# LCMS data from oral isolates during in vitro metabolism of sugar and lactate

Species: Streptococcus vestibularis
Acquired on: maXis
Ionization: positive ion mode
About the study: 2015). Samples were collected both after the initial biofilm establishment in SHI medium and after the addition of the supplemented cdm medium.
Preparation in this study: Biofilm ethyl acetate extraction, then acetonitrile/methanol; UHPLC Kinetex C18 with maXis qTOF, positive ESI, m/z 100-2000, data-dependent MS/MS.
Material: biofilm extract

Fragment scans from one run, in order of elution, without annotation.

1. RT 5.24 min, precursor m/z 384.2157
peaks = [(98.0380, 15), (132.0785, 16), (139.0537, 21), (173.0621, 18), (207.1140, 33), (214.1039, 16), (215.1376, 23), (235.1064, 24), (239.1374, 15), (267.1313, 100), (287.1203, 15), (320.0107, 15), (320.0356, 15), (331.2173, 21), (338.2105, 23), (360.2605, 15), (361.0264, 15), (366.2080, 29)]

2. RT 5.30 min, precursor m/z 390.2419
peaks = [(131.0662, 13), (132.0790, 21), (143.0899, 13), (146.0595, 16), (149.0198, 18), (184.0725, 25), (188.1435, 63), (189.1418, 15), (222.0059, 13), (245.1676, 20), (273.1635, 29), (277.1521, 24), (278.1580, 31), (308.9925, 12), (329.6541, 12), (345.1467, 13), (349.0002, 19), (390.2381, 100)]

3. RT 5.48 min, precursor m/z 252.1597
peaks = [(97.9907, 10), (109.0632, 12), (109.1048, 14), (128.9818, 12), (134.0989, 12), (145.0232, 15), (156.0474, 16), (157.0983, 11), (162.0609, 12), (173.0988, 12), (182.0486, 10), (197.1234, 12), (212.0239, 17), (212.0529, 11), (218.0590, 13), (218.0796, 13), (223.0198, 12), (252.1602, 100)]

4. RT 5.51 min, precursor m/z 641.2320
peaks = [(240.0306, 57), (285.1212, 54), (310.9932, 48), (329.9626, 47), (338.9668, 50), (359.1130, 56), (382.1764, 100), (383.1603, 52), (397.1166, 70), (416.1612, 50), (472.9755, 49), (489.0635, 58), (497.4259, 52), (513.2094, 50), (524.1132, 48), (544.4307, 52), (545.1721, 62), (622.1956, 50)]

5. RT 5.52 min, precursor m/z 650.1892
peaks = [(297.9749, 63), (370.1791, 51), (413.9214, 53), (430.8743, 62), (453.5044, 62), (501.1301, 82), (518.1308, 63), (519.1356, 89), (533.0903, 55), (545.1663, 100), (546.1268, 78), (574.1639, 51), (591.1632, 78), (592.1789, 60), (604.7661, 60), (619.1532, 50), (622.0401, 85), (648.1816, 71)]

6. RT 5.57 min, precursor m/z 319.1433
peaks = [(110.0735, 19), (120.0818, 16), (144.9336, 19), (146.0498, 15), (163.0620, 23), (175.1129, 14), (186.0963, 15), (193.0860, 21), (203.0705, 17), (216.1058, 15), (217.9885, 17), (229.1615, 14), (231.1240, 29), (233.1403, 14), (253.0285, 20), (277.1273, 35), (296.9999, 23), (319.1414, 100)]

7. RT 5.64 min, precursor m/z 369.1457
peaks = [(144.0390, 16), (150.0599, 18), (188.0722, 19), (223.0242, 16), (252.0798, 17), (285.9009, 17), (322.3650, 18), (329.1173, 20), (337.0713, 20), (337.1149, 100), (339.6598, 18), (339.9496, 16), (342.2394, 18), (349.0101, 20), (349.6648, 18), (351.9721, 19), (354.2159, 16), (358.0203, 20)]

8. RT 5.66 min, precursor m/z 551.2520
peaks = [(154.0797, 10), (174.0374, 11), (251.1398, 13), (266.8890, 11), (269.1306, 10), (305.0898, 22), (314.1282, 11), (324.1036, 16), (341.1127, 14), (349.8806, 10), (364.1996, 17), (372.0076, 10), (438.1642, 24), (439.1710, 23), (505.2686, 12), (507.0233, 10), (533.2457, 13), (551.2459, 100)]

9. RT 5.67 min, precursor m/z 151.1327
peaks = [(105.0582, 4), (106.0664, 5), (120.0828, 7), (121.0806, 3), (122.1010, 4), (132.0051, 4), (134.0963, 37), (135.1035, 100), (136.1067, 16), (137.1063, 6), (149.0644, 4), (149.1082, 5), (151.1334, 32)]

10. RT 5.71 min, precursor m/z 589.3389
peaks = [(151.0501, 37), (163.0540, 14), (219.1125, 24), (228.9778, 10), (230.1536, 16), (236.1407, 16), (238.1412, 12), (245.1637, 10), (264.1342, 19), (326.2087, 100), (327.2105, 26), (340.9409, 12), (371.9042, 14), (424.1794, 11), (460.7080, 10), (485.2815, 13), (526.1107, 10), (587.0297, 12)]

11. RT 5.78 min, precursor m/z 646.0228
peaks = [(518.1333, 3), (644.0088, 100)]

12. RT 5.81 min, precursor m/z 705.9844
peaks = [(192.0859, 10), (331.1638, 11), (414.2575, 11), (448.4751, 20), (449.1960, 10), (563.5270, 11), (573.8727, 12), (576.4313, 11), (602.0244, 21), (620.8608, 11), (639.1528, 10), (641.6810, 10), (644.0105, 100), (645.0079, 10), (650.1652, 18), (664.1612, 28), (665.1566, 18), (705.9810, 22)]

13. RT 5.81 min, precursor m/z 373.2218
peaks = [(165.0872, 51), (215.0600, 54), (215.0804, 50), (224.0923, 61), (230.9242, 53), (231.0634, 53), (241.0739, 52), (249.9324, 50), (252.1334, 58), (257.1382, 57), (320.9904, 100), (340.0128, 53), (348.9973, 72), (350.0070, 58), (353.6728, 57), (358.0164, 56), (366.1391, 53), (371.1830, 69)]

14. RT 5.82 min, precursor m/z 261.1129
peaks = [(113.0373, 10), (127.9914, 11), (133.0041, 11), (135.0940, 11), (147.0593, 9), (151.0757, 9), (153.9167, 11), (156.9935, 9), (158.9947, 10), (163.0479, 10), (174.0531, 9), (200.9998, 15), (212.9580, 13), (216.0535, 11), (236.9419, 11), (238.9416, 10), (245.1294, 10), (261.1108, 100)]

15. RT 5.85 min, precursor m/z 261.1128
peaks = [(105.0725, 9), (134.9992, 7), (136.9206, 7), (146.0402, 8), (160.9834, 6), (164.9440, 7), (177.0512, 7), (179.9654, 8), (190.9982, 7), (215.0863, 7), (215.2439, 7), (226.8446, 6), (237.9447, 11), (238.9434, 7), (239.1742, 8), (241.1109, 7), (242.9469, 9), (261.1093, 100)]

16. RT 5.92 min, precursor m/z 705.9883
peaks = [(197.0468, 8), (205.0919, 8), (242.0853, 9), (260.0472, 9), (354.1482, 9), (355.1936, 9), (503.9630, 10), (511.0466, 8), (533.2557, 9), (561.5115, 12), (614.1400, 8), (624.1528, 8), (644.0123, 100), (645.0104, 15), (647.2231, 9), (658.7723, 8), (664.1588, 13), (705.9813, 13)]

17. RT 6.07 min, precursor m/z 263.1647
peaks = [(101.9503, 94), (122.0702, 72), (137.0231, 85), (138.9893, 90), (150.1306, 80), (153.0414, 88), (188.9137, 91), (191.0417, 100), (195.0934, 75), (206.0507, 94), (211.0109, 87), (221.9377, 87), (223.0331, 83), (224.8975, 70), (242.0761, 75), (247.0526, 77), (247.1434, 72), (261.1091, 78)]

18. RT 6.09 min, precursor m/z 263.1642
peaks = [(101.9463, 10), (117.0653, 11), (131.0012, 12), (135.1172, 10), (156.9262, 10), (168.0358, 11), (169.9788, 12), (180.9493, 11), (187.0555, 11), (187.0882, 11), (192.8814, 10), (192.9830, 13), (202.0025, 11), (203.0563, 11), (216.0184, 11), (220.0826, 11), (261.1160, 12), (263.1614, 100)]

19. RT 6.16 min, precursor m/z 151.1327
peaks = [(120.0826, 6), (122.0986, 4), (134.0965, 24), (135.1036, 100), (136.1062, 25), (151.1310, 19)]

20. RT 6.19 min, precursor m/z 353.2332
peaks = [(101.9482, 6), (137.9915, 6), (139.0760, 6), (170.9843, 6), (185.1332, 6), (190.0477, 9), (196.9573, 6), (235.1347, 6), (242.9747, 6), (246.1464, 6), (254.9281, 6), (267.1002, 7), (270.1107, 11), (287.9908, 6), (333.1430, 15), (338.1793, 6), (351.2104, 9), (353.2295, 100)]

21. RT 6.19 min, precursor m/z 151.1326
peaks = [(94.0707, 6), (106.0655, 4), (109.9774, 6), (119.0751, 4), (120.0819, 8), (121.0847, 4), (123.0108, 5), (131.9990, 4), (132.0761, 3), (133.0890, 5), (134.0964, 40), (134.9421, 4), (135.0273, 5), (135.1039, 100), (136.1104, 15), (138.0803, 3), (149.1202, 5), (151.1298, 50)]

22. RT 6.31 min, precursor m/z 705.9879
peaks = [(176.0702, 14), (192.1028, 13), (424.9380, 12), (447.2664, 13), (460.8190, 11), (529.1506, 12), (563.5343, 16), (603.9100, 12), (618.1841, 12), (619.1633, 11), (633.1790, 18), (634.1845, 20), (635.9319, 14), (639.2234, 12), (644.0124, 100), (645.0131, 14), (665.1888, 13), (666.1382, 13)]

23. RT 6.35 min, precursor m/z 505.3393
peaks = [(264.1132, 10), (267.1166, 12), (268.0770, 10), (278.0628, 11), (293.0942, 27), (310.1143, 25), (329.0736, 10), (338.0075, 12), (350.1001, 11), (365.1230, 10), (417.4433, 11), (427.4401, 11), (427.9051, 10), (439.0258, 12), (445.2080, 10), (459.1458, 11), (475.1247, 10), (505.3331, 100)]

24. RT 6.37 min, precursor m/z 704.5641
peaks = [(215.1476, 15), (369.1651, 13), (457.0118, 15), (468.9287, 13), (502.8557, 15), (517.4416, 14), (532.6493, 13), (556.1202, 13), (563.5349, 19), (566.5926, 14), (589.2643, 13), (624.1579, 13), (633.1750, 30), (644.0109, 100), (644.0880, 14), (645.0131, 35), (664.1960, 18), (700.6597, 14)]

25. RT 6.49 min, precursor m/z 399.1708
peaks = [(115.9632, 20), (167.0592, 39), (185.0741, 39), (213.0624, 30), (227.9640, 23), (248.1171, 67), (266.1280, 100), (267.1344, 28), (294.1227, 94), (295.1273, 28), (323.9924, 23), (347.9933, 27), (349.9869, 30), (355.2090, 22), (366.9926, 25), (367.9999, 51), (387.0070, 28), (399.1664, 20)]

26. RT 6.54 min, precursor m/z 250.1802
peaks = [(103.0565, 76), (105.9966, 89), (134.9830, 69), (144.9480, 74), (145.1038, 93), (156.9786, 70), (167.9171, 74), (191.0670, 74), (194.0939, 74), (197.0133, 80), (198.9230, 73), (205.9307, 81), (206.9258, 74), (207.1548, 73), (214.0835, 83), (216.9877, 71), (230.8880, 80), (248.0577, 100)]

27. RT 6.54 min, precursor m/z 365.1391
peaks = [(140.0047, 18), (179.1095, 17), (205.0891, 18), (206.9315, 19), (229.0771, 16), (235.1715, 17), (238.9619, 17), (244.0619, 17), (286.0590, 20), (302.0632, 16), (303.1225, 17), (311.9697, 19), (325.1310, 18), (328.2657, 18), (351.0392, 18), (359.2601, 19), (363.2466, 34), (365.1379, 100)]

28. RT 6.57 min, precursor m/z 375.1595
peaks = [(103.0767, 56), (136.0812, 62), (161.1021, 51), (199.0915, 56), (213.1017, 87), (215.1185, 49), (242.1009, 47), (268.0803, 60), (271.1193, 49), (272.1163, 100), (308.9086, 56), (330.1434, 55), (330.9285, 58), (333.1552, 58), (342.1510, 48), (349.1577, 52), (355.2690, 53), (359.6827, 54)]

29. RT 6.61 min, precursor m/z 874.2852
peaks = [(211.9661, 76), (270.1405, 69), (334.0859, 66), (386.3929, 63), (578.0862, 67), (606.0397, 71), (620.3160, 74), (644.0134, 64), (647.1934, 100), (648.1877, 74), (653.4612, 69), (722.2296, 82), (749.9137, 67), (775.3146, 62), (795.2405, 80), (815.2604, 62), (816.2588, 60), (816.8974, 82)]

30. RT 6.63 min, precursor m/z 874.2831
peaks = [(203.0792, 10), (231.9114, 13), (249.0839, 11), (500.9211, 11), (503.5302, 10), (520.9609, 13), (564.9173, 11), (585.0067, 12), (618.3795, 11), (622.0272, 10), (626.1288, 13), (630.1790, 14), (700.8236, 12), (722.9386, 11), (723.9824, 14), (821.1006, 11), (855.2716, 10), (874.2748, 100)]

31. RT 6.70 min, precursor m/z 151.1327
peaks = [(110.9732, 4), (120.0808, 10), (122.0997, 3), (134.0956, 31), (135.1041, 100), (136.1080, 16), (148.1122, 4), (151.1304, 22)]

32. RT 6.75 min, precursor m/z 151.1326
peaks = [(118.0644, 3), (120.0798, 10), (121.0875, 4), (134.0960, 31), (135.1044, 100), (136.1082, 20), (151.1301, 15)]

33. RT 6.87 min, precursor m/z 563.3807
peaks = [(112.9887, 100), (174.0506, 81), (201.1439, 86), (202.9831, 97), (269.1372, 77), (298.9137, 100), (322.2076, 90), (324.0786, 78), (325.0646, 77), (422.9837, 78), (465.0885, 91), (473.5646, 87), (514.9822, 93), (523.1121, 80), (529.1281, 78), (542.6076, 78), (560.1829, 97), (561.2102, 83)]

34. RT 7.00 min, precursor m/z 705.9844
peaks = [(193.0999, 8), (309.3109, 11), (381.0713, 8), (419.1570, 8), (490.3760, 8), (538.8866, 9), (563.5414, 11), (583.1306, 8), (607.8142, 11), (618.2031, 9), (643.2955, 9), (644.0033, 100), (645.0261, 13), (645.2100, 8), (663.0447, 10), (669.1826, 8), (694.8248, 9), (705.9835, 13)]

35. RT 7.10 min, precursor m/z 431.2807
peaks = [(118.0644, 4), (130.0644, 4), (180.0109, 5), (197.0524, 5), (212.9407, 4), (219.1212, 4), (226.9466, 5), (276.9173, 4), (284.8620, 4), (300.0124, 5), (309.9063, 4), (312.1420, 5), (347.1165, 4), (364.9368, 5), (377.7415, 5), (398.0113, 5), (398.1741, 5), (431.2748, 100)]

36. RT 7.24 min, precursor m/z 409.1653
peaks = [(119.0851, 15), (132.9262, 16), (166.9797, 16), (168.0771, 14), (169.0978, 13), (197.9698, 14), (253.9094, 15), (280.0158, 13), (314.1000, 17), (338.9193, 15), (339.2174, 19), (341.2275, 19), (358.1257, 13), (372.9297, 14), (386.0173, 20), (388.2779, 13), (407.1955, 13), (409.1608, 100)]

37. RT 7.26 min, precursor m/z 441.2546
peaks = [(129.0722, 9), (144.0806, 25), (169.0751, 48), (170.0807, 20), (181.0971, 24), (183.0907, 14), (199.1027, 10), (268.1064, 10), (281.0224, 12), (298.1754, 100), (299.1786, 23), (300.1762, 13), (304.1248, 10), (335.1087, 11), (373.1142, 13), (416.9262, 14), (422.9511, 10), (441.2483, 32)]

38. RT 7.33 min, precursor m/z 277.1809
peaks = [(100.9901, 84), (119.9358, 71), (145.9778, 68), (153.0588, 74), (155.0001, 73), (161.1325, 74), (162.9133, 73), (165.0898, 78), (165.9963, 78), (177.0037, 93), (180.9708, 92), (189.0424, 77), (203.0876, 75), (213.8245, 73), (213.9147, 89), (213.9613, 100), (233.0675, 77), (255.9998, 71)]

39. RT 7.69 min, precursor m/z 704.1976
peaks = [(248.9802, 17), (310.8390, 17), (392.8667, 17), (412.9343, 16), (444.2032, 16), (543.1594, 19), (572.1398, 17), (585.1655, 18), (586.1644, 17), (615.1715, 17), (631.0435, 24), (632.1623, 21), (633.1650, 33), (644.0112, 100), (647.4668, 22), (655.8136, 18), (660.1667, 19), (688.1526, 16)]

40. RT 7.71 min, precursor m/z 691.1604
peaks = [(453.1445, 18), (557.1649, 20), (569.1516, 20), (589.1399, 18), (593.1274, 19), (613.1643, 19), (615.1599, 27), (616.1741, 100), (617.1706, 25), (632.1732, 25), (642.6295, 17), (646.1481, 27), (648.1635, 54), (650.1325, 35), (651.1490, 27), (652.1364, 52), (668.1442, 36), (673.1367, 23)]

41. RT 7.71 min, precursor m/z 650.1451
peaks = [(229.9184, 25), (387.9396, 15), (470.7839, 16), (527.1514, 17), (542.1331, 15), (555.1481, 20), (556.1498, 19), (557.1564, 21), (569.1596, 15), (589.1335, 30), (591.1257, 35), (593.1285, 19), (616.1758, 26), (618.1749, 19), (624.1702, 15), (639.3494, 17), (648.1588, 34), (650.1403, 100)]

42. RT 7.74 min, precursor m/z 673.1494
peaks = [(555.1614, 5), (557.1610, 15), (558.1586, 9), (559.1611, 3), (614.1754, 9), (615.1696, 7), (616.1747, 100), (616.3385, 4), (617.1765, 19), (618.1781, 6), (631.1688, 5), (632.1654, 5), (634.1988, 4), (646.1189, 5), (663.1371, 6), (671.1888, 5), (673.1492, 4)]

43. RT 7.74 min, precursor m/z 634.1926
peaks = [(339.9643, 8), (442.0586, 8), (474.8560, 11), (494.4965, 11), (498.1588, 11), (557.1638, 24), (558.1640, 10), (593.1502, 8), (614.1207, 17), (615.1657, 18), (616.1724, 100), (617.1747, 36), (618.1761, 10), (622.0419, 11), (623.6561, 8), (628.1190, 9), (631.0684, 8), (632.1840, 11)]

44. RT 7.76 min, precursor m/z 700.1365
peaks = [(587.1204, 11), (604.1418, 8), (616.1729, 15), (617.1835, 10), (628.1395, 7), (629.1216, 7), (654.1141, 24), (659.1248, 13), (660.1318, 16), (660.2079, 7), (664.1675, 8), (672.1337, 100), (673.1301, 49), (673.2059, 8), (690.1428, 34), (691.1467, 27), (698.1302, 8), (700.1292, 48)]

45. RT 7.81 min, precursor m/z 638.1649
peaks = [(117.9974, 17), (433.5018, 19), (498.1544, 18), (498.2521, 16), (554.2308, 20), (557.1657, 39), (583.0011, 17), (610.7275, 20), (616.1732, 85), (617.1828, 51), (621.0597, 16), (628.6561, 17), (635.1479, 63), (635.4804, 16), (635.6541, 77), (636.1508, 100), (636.6495, 26), (638.1683, 37)]

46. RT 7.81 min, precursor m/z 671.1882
peaks = [(398.7820, 9), (422.1777, 10), (482.9610, 9), (544.1570, 10), (557.1636, 18), (572.2109, 10), (574.9133, 10), (583.1885, 10), (588.1164, 9), (614.1913, 29), (615.1934, 18), (616.1762, 100), (623.0054, 9), (631.1480, 22), (632.1693, 13), (646.1500, 19), (663.6410, 10), (671.1797, 14)]

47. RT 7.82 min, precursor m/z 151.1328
peaks = [(107.0738, 3), (107.0895, 4), (115.9633, 3), (117.0718, 3), (120.0802, 11), (121.0860, 3), (122.0965, 6), (134.0969, 53), (135.1040, 100), (136.1068, 16), (138.0312, 3), (151.1308, 35)]

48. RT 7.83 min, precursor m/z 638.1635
peaks = [(269.1273, 17), (556.9656, 16), (557.1660, 48), (558.1699, 26), (570.1132, 17), (592.5590, 16), (606.1277, 17), (614.6880, 18), (616.1772, 100), (617.1733, 31), (621.6945, 16), (629.1001, 17), (633.1721, 16), (634.8536, 24), (635.1487, 83), (635.6500, 58), (636.1502, 80), (636.6618, 27)]

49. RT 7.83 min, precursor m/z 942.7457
peaks = [(191.0506, 5), (265.1071, 5), (516.5187, 5), (527.2755, 6), (558.1592, 6), (585.5554, 5), (602.7516, 7), (614.1779, 22), (615.1820, 15), (616.1760, 100), (616.7571, 6), (617.1808, 30), (618.1764, 8), (654.1662, 5), (753.1378, 6), (875.3096, 6), (886.1237, 7), (895.5801, 6)]

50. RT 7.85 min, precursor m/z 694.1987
peaks = [(177.1095, 7), (264.9387, 8), (370.1141, 7), (374.2183, 9), (475.1161, 7), (541.5046, 8), (557.1637, 23), (580.2172, 7), (593.1453, 8), (602.0580, 8), (610.5060, 8), (614.1875, 12), (616.1754, 100), (616.7274, 8), (617.1747, 58), (618.1677, 25), (625.1628, 7), (653.1220, 9)]

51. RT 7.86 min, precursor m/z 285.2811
peaks = [(103.0848, 67), (146.1244, 61), (157.1033, 84), (177.1652, 49), (197.0497, 64), (201.0930, 61), (210.0984, 90), (226.9076, 72), (228.9266, 81), (230.0632, 90), (243.2294, 51), (244.0992, 78), (244.9208, 100), (248.0014, 78), (248.9739, 81), (261.1397, 49), (268.9641, 71), (271.0570, 53)]

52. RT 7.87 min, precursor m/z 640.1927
peaks = [(250.1843, 35), (263.1180, 34), (279.1106, 38), (478.8061, 38), (511.1682, 34), (525.1297, 37), (572.9916, 39), (581.3682, 38), (594.6826, 34), (598.5276, 39), (604.1595, 39), (610.6904, 47), (616.1883, 58), (618.1801, 48), (624.6951, 39), (638.1445, 100), (638.6562, 34), (640.1888, 63)]

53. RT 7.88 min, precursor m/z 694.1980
peaks = [(132.0831, 11), (139.0386, 10), (290.9978, 11), (504.9599, 11), (539.8294, 11), (553.4625, 14), (557.1614, 19), (575.1611, 12), (614.1699, 14), (614.4608, 10), (616.1713, 100), (617.1786, 58), (618.1877, 13), (650.1227, 13), (652.1371, 17), (674.0977, 10), (675.1315, 10), (692.1047, 13)]

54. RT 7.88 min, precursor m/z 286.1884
peaks = [(117.0911, 23), (120.9558, 19), (128.9908, 27), (131.0832, 23), (142.9994, 20), (162.9107, 27), (197.0049, 21), (199.1701, 19), (207.0174, 18), (211.1179, 20), (220.9367, 23), (221.1882, 22), (226.1797, 19), (226.9555, 23), (240.2342, 17), (249.2157, 18), (268.3052, 24), (286.1876, 100)]

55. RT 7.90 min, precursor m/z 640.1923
peaks = [(349.0731, 38), (370.2020, 38), (422.1038, 55), (462.0287, 40), (499.1584, 40), (536.4403, 43), (555.1866, 49), (571.1445, 38), (576.8757, 41), (603.0250, 42), (603.1843, 40), (616.1733, 100), (617.1866, 41), (618.1455, 41), (625.1377, 40), (636.6396, 37), (638.6583, 55), (640.1878, 46)]

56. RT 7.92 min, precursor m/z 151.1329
peaks = [(120.0812, 7), (122.0935, 3), (134.0971, 35), (135.1041, 100), (136.1093, 8), (151.1293, 23)]

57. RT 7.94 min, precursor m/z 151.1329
peaks = [(120.0796, 9), (134.0965, 24), (135.1043, 100), (136.1070, 13), (137.1140, 3), (151.1308, 18)]

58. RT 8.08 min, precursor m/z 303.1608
peaks = [(106.0807, 82), (121.0280, 80), (122.0307, 88), (139.0034, 75), (161.0945, 78), (171.1016, 70), (175.0497, 86), (189.0779, 72), (190.1082, 74), (199.1673, 68), (209.1303, 75), (214.9434, 78), (240.0893, 100), (250.9372, 82), (259.2745, 72), (267.9468, 79), (284.2947, 74), (285.1770, 68)]

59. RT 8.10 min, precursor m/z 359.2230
peaks = [(101.9503, 5), (121.0237, 5), (202.9316, 5), (211.1005, 5), (243.0897, 5), (292.6774, 5), (296.0680, 5), (313.1519, 5), (317.0836, 5), (317.1760, 5), (320.1959, 5), (330.1000, 5), (331.0191, 6), (345.6608, 5), (346.0750, 5), (352.0616, 7), (357.2018, 7), (359.2187, 100)]

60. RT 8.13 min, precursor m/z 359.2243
peaks = [(110.9753, 5), (167.0569, 6), (175.8825, 5), (197.9474, 5), (218.9710, 4), (244.0494, 5), (248.9801, 4), (257.1000, 6), (258.9253, 5), (259.0919, 5), (292.0682, 5), (311.1126, 4), (336.7026, 4), (338.0880, 4), (340.1954, 4), (347.0274, 6), (357.2006, 16), (359.2213, 100)]

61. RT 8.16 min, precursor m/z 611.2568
peaks = [(279.8226, 17), (343.1235, 17), (375.9141, 17), (395.2170, 19), (416.1310, 17), (436.8935, 17), (450.1860, 26), (476.1824, 38), (477.1778, 27), (518.0394, 17), (534.5065, 18), (554.1462, 17), (555.1683, 100), (556.1651, 19), (557.1679, 30), (580.0397, 16), (582.4723, 17), (587.3817, 17)]

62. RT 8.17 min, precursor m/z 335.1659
peaks = [(105.0664, 7), (109.1027, 6), (117.0694, 6), (126.0535, 7), (139.1137, 7), (173.1381, 8), (199.1476, 9), (203.1783, 8), (205.0635, 6), (214.9113, 6), (221.2297, 8), (229.1194, 6), (241.9523, 6), (277.0962, 7), (317.0804, 6), (331.1220, 8), (333.2034, 6), (335.1613, 100)]

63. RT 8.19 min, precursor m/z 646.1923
peaks = [(335.1562, 4), (371.9101, 3), (376.0029, 4), (497.1819, 4), (516.8715, 3), (529.3659, 3), (553.1583, 3), (577.3923, 3), (604.0715, 4), (615.1679, 3), (644.0095, 100), (644.0952, 5), (646.1846, 14)]

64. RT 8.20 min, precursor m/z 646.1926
peaks = [(374.6805, 4), (397.7811, 3), (400.9070, 4), (535.5104, 4), (535.9107, 4), (541.5141, 4), (572.1330, 4), (589.5884, 3), (603.1556, 3), (624.6904, 3), (632.1766, 6), (644.0097, 100), (644.3915, 3)]

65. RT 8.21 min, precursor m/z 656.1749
peaks = [(557.1652, 28), (558.1642, 10), (559.1773, 4), (614.1775, 10), (615.1896, 3), (616.1757, 100), (617.1780, 39), (618.1851, 9)]

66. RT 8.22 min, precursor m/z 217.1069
peaks = [(116.0555, 87), (119.0917, 89), (133.0386, 81), (140.9176, 70), (169.0020, 59), (172.1157, 87), (184.9683, 85), (193.0059, 80), (196.0174, 65), (200.9181, 54), (206.0993, 100), (212.9349, 31), (214.1010, 80)]

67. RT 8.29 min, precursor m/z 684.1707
peaks = [(311.8538, 11), (430.1725, 12), (521.1454, 34), (537.6585, 11), (552.1665, 16), (613.1791, 11), (622.0359, 11), (623.2139, 11), (631.1703, 16), (638.1557, 13), (642.3168, 14), (644.0063, 17), (646.1797, 28), (649.1743, 15), (654.1823, 16), (656.1655, 100), (657.1656, 16), (658.1768, 13)]

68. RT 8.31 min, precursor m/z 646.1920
peaks = [(282.2850, 5), (448.5049, 4), (475.2421, 4), (516.1570, 5), (544.1510, 7), (556.1252, 4), (558.1328, 5), (590.1647, 4), (591.1260, 6), (603.1677, 15), (604.1594, 9), (605.1716, 8), (616.1663, 6), (630.1552, 4), (631.1586, 9), (632.1656, 13), (644.0104, 100), (646.1893, 22)]

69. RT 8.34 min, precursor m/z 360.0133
peaks = [(196.1428, 80), (197.9754, 90), (201.8897, 90), (202.1725, 79), (202.8976, 82), (231.0756, 90), (248.1173, 100), (249.9420, 76), (270.7066, 82), (279.2138, 85), (279.9925, 79), (314.9400, 75), (316.9705, 85), (327.1346, 76), (341.0880, 80), (346.0739, 79), (357.7943, 72), (358.2086, 75)]

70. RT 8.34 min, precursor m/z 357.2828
peaks = [(109.0653, 37), (109.1027, 41), (133.0960, 47), (135.1122, 41), (139.0762, 46), (149.1325, 51), (152.0681, 39), (154.9852, 39), (161.1317, 86), (175.1540, 66), (315.1590, 41), (318.9365, 41), (330.0675, 38), (337.0753, 45), (341.2204, 39), (346.9793, 39), (347.1981, 39), (357.2784, 100)]

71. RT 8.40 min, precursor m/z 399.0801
peaks = [(105.0300, 15), (149.0605, 41), (160.9908, 59), (175.1497, 11), (178.9993, 26), (187.9465, 11), (197.0128, 24), (215.0239, 17), (221.9228, 8), (233.0308, 9), (255.2111, 10), (338.9810, 10), (367.9952, 16), (371.0812, 11), (378.0082, 19), (379.3172, 9), (396.2185, 10), (399.0755, 100)]

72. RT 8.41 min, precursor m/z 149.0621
peaks = [(105.0334, 21), (120.0815, 11), (134.0962, 30), (135.1045, 100), (136.1071, 6), (149.0598, 35)]

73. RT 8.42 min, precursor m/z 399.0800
peaks = [(105.0305, 33), (147.0593, 17), (149.0595, 29), (150.0698, 18), (160.9951, 28), (179.0001, 53), (197.0128, 21), (215.0259, 24), (325.0896, 19), (331.2291, 16), (336.8560, 17), (336.9872, 17), (338.1020, 17), (345.9347, 17), (348.9877, 17), (357.9901, 19), (371.0746, 17), (399.0771, 100)]

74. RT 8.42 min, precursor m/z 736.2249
peaks = [(337.1034, 37), (338.1081, 34), (585.1652, 23), (599.1731, 16), (599.9941, 17), (618.1276, 17), (631.1674, 26), (632.1666, 19), (633.1774, 18), (634.1767, 18), (658.1829, 100), (659.1898, 51), (660.1925, 31), (718.2073, 90), (719.2053, 63), (720.2128, 17), (721.2056, 17), (736.2180, 26)]
